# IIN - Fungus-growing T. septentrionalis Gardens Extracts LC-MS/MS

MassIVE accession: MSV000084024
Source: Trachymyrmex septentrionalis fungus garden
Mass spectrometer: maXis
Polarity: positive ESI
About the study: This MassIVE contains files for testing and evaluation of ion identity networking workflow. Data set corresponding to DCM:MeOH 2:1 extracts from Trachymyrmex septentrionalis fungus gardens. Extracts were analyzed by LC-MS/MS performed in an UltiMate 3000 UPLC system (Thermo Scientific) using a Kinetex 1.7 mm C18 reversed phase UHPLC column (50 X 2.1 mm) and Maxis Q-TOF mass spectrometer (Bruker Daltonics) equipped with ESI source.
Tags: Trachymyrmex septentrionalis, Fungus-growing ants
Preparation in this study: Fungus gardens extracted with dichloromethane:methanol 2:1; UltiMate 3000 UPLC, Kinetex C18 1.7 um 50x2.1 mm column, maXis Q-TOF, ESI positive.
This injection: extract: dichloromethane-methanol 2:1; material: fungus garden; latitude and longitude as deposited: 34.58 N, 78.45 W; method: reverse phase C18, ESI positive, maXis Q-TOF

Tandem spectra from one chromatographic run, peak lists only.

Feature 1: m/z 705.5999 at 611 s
{"moz": [111.079,161.103,165.163,227.103,245.112,286.143,287.149,288.161,304.147,322.163,323.166,325.210,368.165,434.289,462.283,547.427,591.387,592.406,593.390,645.496,703.509,705.596], "y": [11,12,11,16,18,24,13,12,28,45,16,9,11,40,20,10,17,21,11,10,100,68]}

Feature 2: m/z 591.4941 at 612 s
{"moz": [117.962,210.186,220.095,249.257,261.047,261.077,275.244,307.106,308.251,310.302,311.182,333.233,335.253,336.248,463.372,545.466,553.484,555.392,563.313,589.359,589.438,591.498], "y": [4,4,7,5,3,5,8,4,5,4,6,5,14,7,4,5,5,4,4,4,8,100]}

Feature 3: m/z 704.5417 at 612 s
{"moz": [169.007,190.131,230.034,240.140,245.119,254.975,261.185,263.127,286.143,287.149,304.154,305.153,305.196,307.188,322.164,377.150,434.285,462.284,463.288,591.381,701.538,702.548], "y": [19,25,23,26,40,25,21,31,95,38,100,26,19,22,39,23,44,23,21,72,26,27]}

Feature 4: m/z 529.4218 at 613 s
{"moz": [253.139,497.395,498.398,499.400,529.422], "y": [3,86,24,6,100]}

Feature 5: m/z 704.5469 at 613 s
{"moz": [137.071,141.055,157.103,190.123,217.124,229.118,242.127,286.137,305.154,322.164,323.168,325.207,350.153,351.165,416.285,434.295,462.286,463.276,547.413,591.388,594.411,620.400], "y": [21,29,23,23,26,21,21,70,47,100,32,20,72,31,30,48,37,21,23,43,22,26]}

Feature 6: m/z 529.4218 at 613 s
{"moz": [497.322,497.394,497.485,498.198,498.397,499.409,500.482,529.418], "y": [2,70,2,2,23,4,1,100]}

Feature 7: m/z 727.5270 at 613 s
{"moz": [111.114,121.098,156.087,159.116,187.116,199.171,253.066,253.201,313.274,319.232,377.313,430.132,431.288,432.289,433.304,559.463,630.466,695.548,696.572,725.502,725.651,727.534], "y": [17,21,19,14,16,14,19,15,14,25,15,16,38,15,22,13,13,35,13,20,19,100]}

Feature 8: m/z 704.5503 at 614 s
{"moz": [111.043,143.085,183.047,190.123,226.135,238.116,276.166,281.091,304.147,349.205,350.159,423.148,434.291,462.280,463.306,497.228,546.410,591.398,593.402,685.002,690.602,702.566], "y": [52,38,43,42,46,46,61,41,55,43,100,41,95,63,47,39,37,49,44,46,39,48]}

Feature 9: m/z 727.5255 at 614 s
{"moz": [143.068,195.001,199.147,235.205,251.182,252.221,302.238,319.216,319.370,377.318,431.287,433.307,453.240,505.025,511.468,519.292,561.620,686.429,696.517,723.536,724.453,727.530], "y": [27,37,21,25,22,19,21,50,28,24,100,22,18,19,23,20,18,19,19,27,23,96]}

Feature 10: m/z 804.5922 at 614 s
{"moz": [119.087,162.081,171.013,184.073,198.064,233.060,245.084,252.153,259.240,311.247,312.107,354.262,374.197,498.476,536.284,580.316,604.493,627.451,636.461,692.451,787.546,804.590], "y": [15,17,11,11,14,12,14,12,11,23,16,11,15,12,12,12,17,12,13,18,11,100]}

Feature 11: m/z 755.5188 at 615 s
{"moz": [161.128,180.989,191.913,198.983,203.116,227.138,251.173,301.199,347.224,411.363,416.235,445.321,446.081,492.031,503.318,517.367,527.357,559.398,621.129,679.636,752.577,755.513], "y": [14,15,17,18,16,13,12,13,18,13,12,15,19,14,14,16,15,14,16,14,18,100]}

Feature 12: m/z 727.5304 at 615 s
{"moz": [119.954,139.086,157.052,162.080,195.011,229.195,253.057,277.115,317.208,319.225,320.194,377.315,409.303,431.290,481.795,627.446,667.458,695.514,697.536,705.457,725.537,727.521], "y": [9,9,11,17,12,10,11,10,9,32,9,22,12,43,9,9,15,12,9,14,13,100]}

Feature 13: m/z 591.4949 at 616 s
{"moz": [135.970,137.131,159.116,159.191,266.122,281.915,285.076,294.275,331.025,335.253,417.333,422.386,433.300,457.327,481.202,497.303,519.191,551.329,588.554,589.366,589.487,591.497], "y": [12,9,8,13,10,9,10,7,7,25,9,8,9,7,7,8,8,13,9,9,13,100]}

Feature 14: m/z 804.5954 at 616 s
{"moz": [194.997,197.081,198.973,207.861,215.161,267.119,311.306,315.208,377.179,378.235,413.004,583.471,584.075,604.449,633.492,657.450,692.468,692.675,693.465,746.565,802.185,804.593], "y": [14,15,23,13,12,12,22,12,15,21,13,13,13,14,17,14,24,15,12,15,12,100]}

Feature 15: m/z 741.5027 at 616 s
{"moz": [107.084,121.101,193.153,198.976,253.255,299.260,317.199,335.260,352.244,433.306,461.322,463.233,480.860,599.507,615.381,616.430,737.505,738.827,739.162,739.479,739.516,741.506], "y": [17,17,15,20,15,19,15,15,23,36,17,15,17,22,23,16,25,20,24,16,25,100]}

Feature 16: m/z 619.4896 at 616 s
{"moz": [126.020,142.938,153.083,155.085,245.072,269.937,287.946,290.933,333.943,351.964,354.931,393.964,394.962,455.992,458.914,475.992,478.000,540.006,541.013,558.012,617.472,619.483], "y": [7,12,7,8,8,8,7,9,10,9,7,14,8,18,7,13,29,100,8,19,16,32]}

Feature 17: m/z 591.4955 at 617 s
{"moz": [109.099,123.113,134.973,210.111,219.209,241.082,242.069,253.181,315.188,335.258,382.986,417.346,427.153,485.299,493.172,549.387,588.550,588.661,589.474,589.540,589.710,591.494], "y": [10,9,11,8,9,8,8,9,8,28,7,9,10,6,8,10,7,7,7,11,8,100]}

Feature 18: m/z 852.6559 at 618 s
{"moz": [121.097,147.960,255.198,261.243,264.837,279.162,303.134,340.267,353.196,377.060,491.463,521.343,618.479,643.026,661.486,678.460,737.483,767.678,809.024,849.578,850.627,852.656], "y": [16,19,18,12,11,13,12,11,14,11,18,11,11,15,12,12,10,12,12,37,17,100]}

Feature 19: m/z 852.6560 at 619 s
{"moz": [143.096,157.007,187.094,211.132,226.215,264.025,274.218,355.064,418.228,455.291,463.189,504.142,509.220,549.343,669.312,681.308,691.032,695.509,704.578,770.376,805.738,852.655], "y": [13,16,15,13,13,34,13,18,14,19,14,14,13,13,13,14,18,13,13,13,16,100]}

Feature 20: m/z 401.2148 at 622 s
{"moz": [121.950,133.013,147.100,147.113,246.098,258.065,271.111,287.123,291.077,312.039,318.137,324.653,325.148,344.663,345.663,352.676,353.186,353.670,354.174,355.169,356.052,359.979], "y": [11,11,16,23,12,18,10,11,12,11,11,19,15,17,11,100,28,45,38,12,13,14]}

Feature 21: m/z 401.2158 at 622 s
{"moz": [115.966,117.961,147.114,179.975,212.981,248.070,264.107,266.096,271.116,294.240,308.980,324.653,329.975,331.931,341.142,352.684,353.181,353.691,354.167,357.987,374.176,380.705], "y": [33,23,24,18,17,24,16,43,31,15,21,20,18,24,20,100,69,35,23,23,16,19]}

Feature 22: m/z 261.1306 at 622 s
{"moz": [204.863,238.880,261.131], "y": [13,9,100]}

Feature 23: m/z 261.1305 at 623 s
{"moz": [95.058,134.990,173.006,175.094,184.098,210.881,214.982,228.888,261.128], "y": [9,12,7,9,10,14,6,7,100]}

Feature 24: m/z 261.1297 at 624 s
{"moz": [154.075,161.119,174.867,175.070,176.004,194.865,210.891,217.907,261.128], "y": [11,9,11,10,10,5,11,6,100]}

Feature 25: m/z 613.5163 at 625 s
{"moz": [123.114,146.993,172.166,203.181,232.194,245.100,279.149,308.266,335.217,336.191,336.228,353.200,375.011,415.427,421.353,513.962,559.448,584.456,611.350,611.445,611.594,611.878], "y": [10,13,8,6,8,13,8,12,100,14,19,8,12,7,10,6,6,10,7,10,9,8]}

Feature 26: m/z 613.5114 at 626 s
{"moz": [207.110,251.158,277.151,285.025,333.167,333.201,333.229,335.099,335.165,335.219,336.222,403.164,496.971,517.354,539.238,589.912,609.642,610.492,610.656,611.419,611.526,613.518], "y": [6,6,6,8,6,12,9,6,6,100,15,6,8,6,8,9,7,6,7,10,6,17]}

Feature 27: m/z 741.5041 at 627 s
{"moz": [149.135,172.118,191.178,195.000,217.118,233.146,349.191,357.211,456.336,524.462,551.517,560.509,562.924,672.106,685.456,697.071,697.474,736.649,738.484,739.354,739.467,741.506], "y": [5,3,3,3,4,4,4,3,3,3,3,3,3,4,4,3,4,4,3,3,4,100]}

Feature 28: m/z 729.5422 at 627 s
{"moz": [195.000,195.052,259.239,265.862,319.215,419.220,433.305,434.321,435.326,469.376,518.909,685.432,686.355,686.441,687.439,688.446,691.015,709.599,711.547,711.824,727.581,729.543], "y": [7,4,4,4,3,6,33,11,8,4,3,100,5,76,27,6,4,4,5,4,6,30]}

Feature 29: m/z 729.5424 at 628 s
{"moz": [147.044,177.088,191.978,253.206,301.209,319.222,366.283,433.256,433.308,434.310,685.154,685.341,685.438,685.875,686.380,686.438,687.446,688.452,712.437,712.536,727.487,729.543], "y": [3,3,3,3,5,4,3,6,100,27,3,3,65,3,4,53,15,3,4,4,9,52]}

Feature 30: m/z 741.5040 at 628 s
{"moz": [105.069,141.984,149.133,178.989,191.999,192.970,213.952,242.129,270.195,299.258,310.235,549.446,659.396,674.561,681.562,685.437,685.671,735.415,739.166,739.523,739.574,741.501], "y": [4,4,5,3,3,3,3,3,3,3,3,4,3,3,3,4,3,3,5,4,3,100]}

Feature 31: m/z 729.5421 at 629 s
{"moz": [131.054,145.089,155.087,249.114,313.231,319.168,319.228,366.201,433.224,433.306,434.311,435.316,451.314,685.433,686.436,687.445,711.527,725.576,726.465,727.525,727.981,729.539], "y": [2,3,2,4,2,2,5,3,3,100,35,2,2,32,34,7,10,3,2,4,4,54]}

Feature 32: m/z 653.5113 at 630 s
{"moz": [116.070,117.957,119.951,177.174,203.068,208.038,219.103,233.117,233.181,253.102,263.232,324.291,469.370,470.388,523.402,565.236,611.528,620.501,650.672,651.449,651.556,653.510], "y": [8,7,5,7,5,6,5,7,6,6,4,4,4,4,5,4,4,6,7,5,11,100]}

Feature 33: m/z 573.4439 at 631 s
{"moz": [201.024,300.158,316.223,327.149,347.287,405.213,439.155,472.953,487.450,498.404,505.373,505.457,506.381,506.465,507.453,511.186,525.492,529.252,570.325,571.263,571.524,573.439], "y": [3,5,6,7,5,6,4,5,5,4,7,100,5,39,4,8,5,5,8,4,11,6]}

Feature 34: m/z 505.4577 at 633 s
{"moz": [168.071,195.054,205.041,218.114,252.250,265.011,269.028,309.137,341.143,399.230,457.273,462.977,463.188,486.361,489.258,500.464,503.278,503.319,503.405,503.428,503.459,505.460], "y": [5,5,5,6,7,6,5,3,5,2,7,4,7,7,5,3,19,5,4,6,4,100]}

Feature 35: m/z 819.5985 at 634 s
{"moz": [153.123,158.962,162.071,170.102,259.166,433.310,452.318,505.472,578.421,596.364,597.334,674.480,707.412,707.498,748.604,751.472,758.412,816.603,817.394,817.576,818.056,819.598], "y": [5,8,7,6,6,6,6,5,8,6,8,6,5,10,7,8,7,7,6,41,5,100]}

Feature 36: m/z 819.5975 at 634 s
{"moz": [215.124,260.950,277.013,437.193,444.419,469.180,478.415,491.438,498.840,507.330,548.456,559.508,707.444,753.537,760.562,799.468,803.624,815.517,816.026,816.535,817.583,819.594], "y": [9,13,12,10,12,13,9,11,12,11,9,11,15,10,9,11,9,13,13,13,11,100]}

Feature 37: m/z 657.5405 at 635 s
{"moz": [174.081,203.072,233.168,251.179,318.169,322.124,329.235,352.236,376.313,377.234,379.245,380.246,381.246,400.290,455.151,505.471,511.381,528.365,572.972,655.328,655.523,657.549], "y": [9,6,7,7,7,6,6,8,7,12,100,26,11,6,6,8,8,6,7,7,30,39]}

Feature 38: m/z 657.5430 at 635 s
{"moz": [107.965,131.037,147.114,180.139,182.032,187.108,300.257,322.265,343.947,379.244,379.325,380.248,381.246,383.285,538.423,546.378,589.456,590.456,592.315,636.584,654.371,655.527], "y": [5,4,4,4,4,4,5,4,4,100,4,21,6,4,4,8,5,4,4,6,4,8]}

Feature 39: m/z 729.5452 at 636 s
{"moz": [195.007,300.193,317.205,318.210,319.220,380.240,398.982,411.300,433.308,434.315,434.381,435.321,538.577,620.489,660.580,685.435,686.441,687.425,727.492,727.536,727.977,729.541], "y": [5,4,9,4,6,5,4,3,100,21,3,6,4,3,3,18,10,7,13,21,7,36]}

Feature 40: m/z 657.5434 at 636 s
{"moz": [133.102,139.145,195.070,216.112,235.124,242.116,252.167,275.201,377.226,379.247,380.246,382.252,418.932,535.454,584.459,588.539,589.480,623.489,625.494,654.510,655.514,657.540], "y": [8,5,7,5,4,5,5,5,4,100,20,6,4,7,4,4,5,4,5,5,4,17]}

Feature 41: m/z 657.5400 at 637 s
{"moz": [134.106,149.128,216.922,223.226,261.195,347.224,360.174,376.185,379.245,380.247,381.259,383.220,388.254,390.244,395.221,418.991,443.311,491.438,546.392,627.537,654.512,657.534], "y": [4,5,7,4,4,5,5,6,100,8,5,6,4,6,5,4,6,4,4,5,7,16]}

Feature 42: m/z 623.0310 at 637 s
{"moz": [119.081,142.940,155.993,248.904,269.937,329.924,332.890,393.967,396.965,413.970,414.033,415.964,455.980,457.992,475.997,476.023,477.980,539.944,540.004,540.154,558.016,623.028], "y": [8,20,8,9,12,9,8,13,8,9,11,10,15,13,14,15,33,11,93,9,41,100]}

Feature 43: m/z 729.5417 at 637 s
{"moz": [119.084,191.177,315.202,317.205,319.166,319.218,347.188,433.225,433.305,434.313,436.304,610.482,645.000,685.438,686.443,712.521,726.852,727.456,727.528,727.590,727.670,729.544], "y": [9,12,10,24,12,11,11,10,100,21,13,14,13,72,27,11,12,15,39,16,11,68]}

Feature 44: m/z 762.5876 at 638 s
{"moz": [158.983,164.012,203.101,262.145,277.179,349.235,354.973,392.273,420.267,433.309,435.314,436.256,439.273,448.344,548.391,550.411,607.489,650.471,694.596,727.447,759.556,762.588], "y": [17,20,13,19,17,29,13,21,31,24,14,25,18,19,14,14,14,22,24,14,27,100]}

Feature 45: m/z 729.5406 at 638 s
{"moz": [183.094,217.099,272.063,317.210,318.145,320.219,397.378,416.296,425.255,433.309,434.301,437.204,554.873,581.489,596.523,658.514,685.439,686.429,687.475,726.552,727.520,729.533], "y": [10,10,9,45,9,8,8,9,11,100,22,8,9,9,13,9,21,30,8,12,60,33]}

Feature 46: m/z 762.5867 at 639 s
{"moz": [181.123,196.998,198.974,242.123,291.214,301.199,319.264,347.224,417.262,433.311,538.334,604.469,606.472,622.475,641.520,650.450,696.504,706.672,739.190,759.556,760.551,762.585], "y": [27,12,13,11,11,13,14,14,11,21,12,19,21,12,24,24,14,12,12,15,29,100]}

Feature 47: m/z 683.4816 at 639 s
{"moz": [117.090,119.089,157.123,242.101,269.194,304.240,314.190,355.981,411.361,517.142,552.343,554.388,591.269,593.409,615.500,615.580,616.506,660.187,681.269,681.395,681.442,681.569], "y": [18,13,13,11,12,19,10,14,12,15,13,11,11,10,100,11,25,14,25,11,16,14]}

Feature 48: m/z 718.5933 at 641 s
{"moz": [107.084,152.040,163.118,195.004,239.073,255.086,292.192,296.210,308.151,313.278,320.181,391.186,563.443,585.074,602.395,634.990,647.564,650.511,652.525,716.575,716.675,718.594], "y": [4,4,4,9,4,6,5,5,4,5,4,4,5,5,4,4,4,6,4,5,5,100]}

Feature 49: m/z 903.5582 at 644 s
{"moz": [459.223,460.229,515.240,519.237,520.246,521.256,575.275,591.247,592.262,606.280,607.286,623.240,625.252,661.307,825.534,826.534,853.514,885.552,886.552,887.562,901.542,903.566], "y": [14,13,9,23,26,37,11,16,11,16,26,9,13,14,20,13,17,91,64,15,9,100]}

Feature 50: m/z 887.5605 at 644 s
{"moz": [150.062,263.237,269.132,465.336,533.260,534.272,591.214,592.271,593.276,594.271,596.278,607.242,609.230,611.257,682.685,716.470,791.617,805.658,820.660,822.534,844.610,887.562], "y": [18,11,10,10,17,10,11,13,16,20,18,13,11,16,14,19,10,15,10,9,10,100]}

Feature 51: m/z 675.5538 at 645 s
{"moz": [115.967,142.938,183.100,205.119,220.257,224.858,229.111,283.210,301.208,316.040,321.026,328.237,353.237,354.255,398.363,399.286,451.330,473.458,641.327,672.564,673.542,675.553], "y": [3,5,4,3,5,3,3,3,13,4,3,3,17,3,3,5,3,4,3,3,4,100]}

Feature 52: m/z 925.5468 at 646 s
{"moz": [275.163,305.173,361.253,408.185,494.234,527.210,539.254,540.244,542.227,543.239,555.239,569.252,579.037,597.252,627.251,628.270,645.257,679.295,761.673,907.528,922.650,925.548], "y": [10,10,13,13,10,17,16,15,29,16,11,11,12,21,15,30,11,19,11,20,13,100]}

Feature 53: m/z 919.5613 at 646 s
{"moz": [170.968,311.112,348.148,407.220,475.259,503.242,518.221,532.269,560.240,591.251,592.255,598.468,642.299,645.240,678.304,760.966,832.542,874.660,901.560,916.219,917.667,919.555], "y": [19,29,13,12,11,11,13,11,12,25,32,11,14,11,16,10,11,15,10,26,15,100]}

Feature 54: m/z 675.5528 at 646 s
{"moz": [135.118,157.990,167.998,219.057,229.052,232.901,237.155,249.110,261.208,265.198,295.003,301.211,353.241,413.045,453.116,459.010,628.949,652.938,672.648,673.497,673.537,675.550], "y": [3,2,4,3,3,3,3,3,2,3,2,3,5,2,2,3,3,2,3,3,3,100]}

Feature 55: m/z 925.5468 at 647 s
{"moz": [209.977,314.127,317.214,344.157,361.140,378.153,516.247,539.129,539.300,541.245,542.193,542.238,543.243,555.242,615.254,627.271,628.259,656.266,760.636,907.537,908.528,925.552], "y": [12,11,11,10,11,10,13,11,11,11,11,63,10,13,12,40,19,10,15,14,20,100]}

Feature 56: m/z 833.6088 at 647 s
{"moz": [181.122,222.084,225.044,239.088,240.088,267.094,281.047,285.095,286.101,299.060,300.079,313.261,355.072,415.038,429.087,667.671,703.002,767.786,773.606,774.590,831.603,833.609], "y": [9,19,15,8,9,22,13,28,19,13,9,10,38,20,17,9,10,11,11,18,21,100]}

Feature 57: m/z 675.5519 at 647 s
{"moz": [165.062,202.972,211.068,212.944,233.081,234.078,253.028,265.170,287.149,295.222,333.117,346.196,353.246,362.281,403.094,430.222,566.994,606.404,635.514,672.559,673.549,675.550], "y": [5,3,3,4,4,3,4,3,3,3,3,5,2,2,2,3,3,2,4,3,4,100]}

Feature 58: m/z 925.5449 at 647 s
{"moz": [148.075,222.972,240.921,317.205,427.094,528.211,540.190,540.327,542.230,552.398,584.283,627.252,628.254,649.248,656.253,754.519,865.516,868.689,922.015,923.545,923.673,925.545], "y": [14,17,14,15,15,14,13,18,49,19,14,31,37,15,17,15,14,20,16,28,29,100]}

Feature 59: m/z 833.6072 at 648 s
{"moz": [167.057,187.040,221.080,225.037,239.091,281.046,285.098,286.094,295.100,299.054,326.963,355.068,356.064,359.035,433.049,661.486,771.550,773.611,774.596,831.590,831.647,833.607], "y": [9,6,11,10,14,11,29,9,9,20,7,14,13,8,6,7,7,15,6,19,13,100]}

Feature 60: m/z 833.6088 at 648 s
{"moz": [147.063,222.086,240.089,247.050,267.085,285.095,299.062,301.056,341.026,355.072,356.070,357.084,360.027,400.985,417.034,420.272,490.050,773.581,774.590,815.645,831.587,833.609], "y": [12,13,14,11,23,24,24,10,11,58,31,13,11,14,13,11,13,15,13,12,39,100]}

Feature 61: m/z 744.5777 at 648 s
{"moz": [189.160,195.005,285.959,301.220,318.217,348.195,350.067,424.376,551.509,552.517,588.321,633.437,676.581,677.533,677.589,678.587,680.581,694.323,700.583,705.822,742.508,742.569], "y": [5,24,4,5,5,5,5,4,8,4,6,6,100,5,53,8,5,4,5,5,5,6]}

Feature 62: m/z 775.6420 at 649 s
{"moz": [110.059,161.132,173.098,176.070,184.035,207.100,217.101,219.066,233.220,332.844,349.243,458.378,503.183,506.269,690.981,704.574,707.656,709.451,711.697,752.987,774.070,775.640], "y": [5,5,6,5,4,7,5,5,6,6,7,6,5,4,4,4,5,4,6,4,7,100]}

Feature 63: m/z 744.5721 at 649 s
{"moz": [192.994,195.000,205.030,219.175,317.220,327.291,375.208,378.146,391.215,433.307,488.476,573.484,634.429,635.529,676.516,676.584,677.589,678.578,679.591,740.662,741.487,742.655], "y": [4,16,5,6,7,4,4,4,3,4,5,3,3,4,6,100,44,13,7,4,3,3]}
